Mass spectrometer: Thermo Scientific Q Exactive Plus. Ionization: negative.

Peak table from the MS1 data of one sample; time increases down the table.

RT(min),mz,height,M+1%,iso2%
5.59,508.2217,2.6e5,30,29
5.59,525.1561,1.2e5,50,-
5.59,243.1713,4.8e5,14,-
5.59,178.0509,1.8e5,-,-
5.59,741.3875,1.2e5,53,-
5.59,540.2326,1.2e5,34,-
5.59,494.2266,9.9e4,24,-
5.60,331.1307,4.5e5,12,-
5.60,316.1876,1.6e5,16,-
5.60,399.1882,1.3e5,-,-
5.61,267.1289,2.6e5,-,-
5.61,286.1772,8.9e4,11,-
5.64,236.0929,6.4e5,13,-
5.64,203.0926,9.7e4,-,-
5.64,143.0713,1.2e5,8,-
5.65,326.0993,1.7e5,11,-
5.67,211.0249,6.0e5,10,-
5.67,233.0067,2.5e5,11,-
5.67,249.9969,1.8e5,9,-
5.67,305.0701,1.1e5,14,-
5.67,353.0278,8.8e4,23,-
5.68,606.2014,1.4e5,31,-
5.68,324.1089,9.5e4,16,-
5.69,391.1371,2.3e5,16,-
5.69,391.0340,1.4e5,16,-
5.69,401.2040,9.3e4,18,-
5.70,353.1453,4.2e5,13,3
5.72,300.1928,8.9e4,13,-
5.75,486.2573,1.1e5,25,8
5.75,275.1437,8.7e4,14,-
5.76,250.1086,2.8e5,15,-
5.77,632.1588,5.8e5,28,10
5.80,385.0600,5.9e5,18,4
5.80,241.1196,1.2e5,11,-
5.81,344.1828,5.9e5,16,-
5.81,271.0825,1.9e5,14,-
5.82,613.2838,1.6e5,29,-
5.82,264.0913,1.2e5,11,-
5.83,279.1087,2.9e5,12,-
5.83,363.1200,1.9e5,20,-
5.83,315.1928,1.0e5,17,-
5.83,309.1557,9.8e4,13,-
5.84,256.0651,1.3e5,11,-
5.84,329.0702,1.0e5,15,-
5.85,325.0726,1.2e5,-,-
5.86,153.0194,1.9e5,7,-
5.87,475.2398,1.1e5,22,-
5.87,225.0407,3.3e5,11,-
5.89,137.0245,3.0e5,7,-
5.90,172.0980,1.1e6,8,-
5.90,209.0457,2.9e5,9,-
5.91,525.1120,2.6e5,22,7
5.92,421.1366,5.1e5,20,3
5.92,438.1267,2.0e5,18,4
5.92,375.1311,1.2e5,21,-
5.93,332.0635,1.0e5,-,-
5.94,204.0701,7.8e5,9,4
5.97,89.0244,9.1e5,-,-
5.97,323.1251,1.9e5,17,-
5.97,615.1976,1.3e5,35,-
5.97,485.2255,9.9e4,26,-
5.98,393.1556,7.0e5,23,3
5.98,456.1513,9.9e4,31,-
5.98,446.1881,9.0e4,22,-
5.99,468.0905,2.8e5,25,11
5.99,220.0617,2.0e5,10,-
5.99,431.1923,1.7e5,22,-
5.99,448.1824,1.1e5,25,-
6.00,327.0723,9.3e5,15,2
6.00,285.1709,9.2e5,15,2
6.00,215.0927,1.5e5,10,-
6.00,211.0613,1.3e5,-,-
6.00,348.1668,1.2e5,14,25
6.00,229.0984,4.8e5,15,-
6.01,632.1590,3.0e5,31,9
6.01,181.0508,3.0e5,9,-
6.02,267.0876,4.7e5,14,-
6.02,243.1715,4.1e5,14,-
6.02,243.0810,1.7e5,-,-
6.02,313.0931,8.7e4,16,-
6.04,337.0931,1.3e5,17,-
6.06,287.1038,1.1e5,17,-
6.07,246.0984,1.6e5,11,-
6.08,291.0874,8.6e4,-,-
6.08,241.1083,9.3e4,-,-
6.10,397.1714,3.5e5,18,-
6.10,278.1069,1.8e5,13,7
6.12,280.1189,1.0e6,13,-
6.12,343.1145,3.5e5,15,-
6.12,563.1403,2.4e5,32,-
6.12,241.1194,1.6e5,12,-
6.12,281.1393,1.6e5,14,-
6.12,89.0244,9.2e5,-,-
6.12,181.0143,7.3e5,7,-
6.12,250.0721,1.3e5,13,-
6.12,285.1319,1.2e5,13,-
6.13,121.0294,5.8e5,7,-
6.13,369.1188,1.9e5,22,-
6.13,227.1289,9.3e4,-,-
6.15,307.1663,2.9e5,16,-
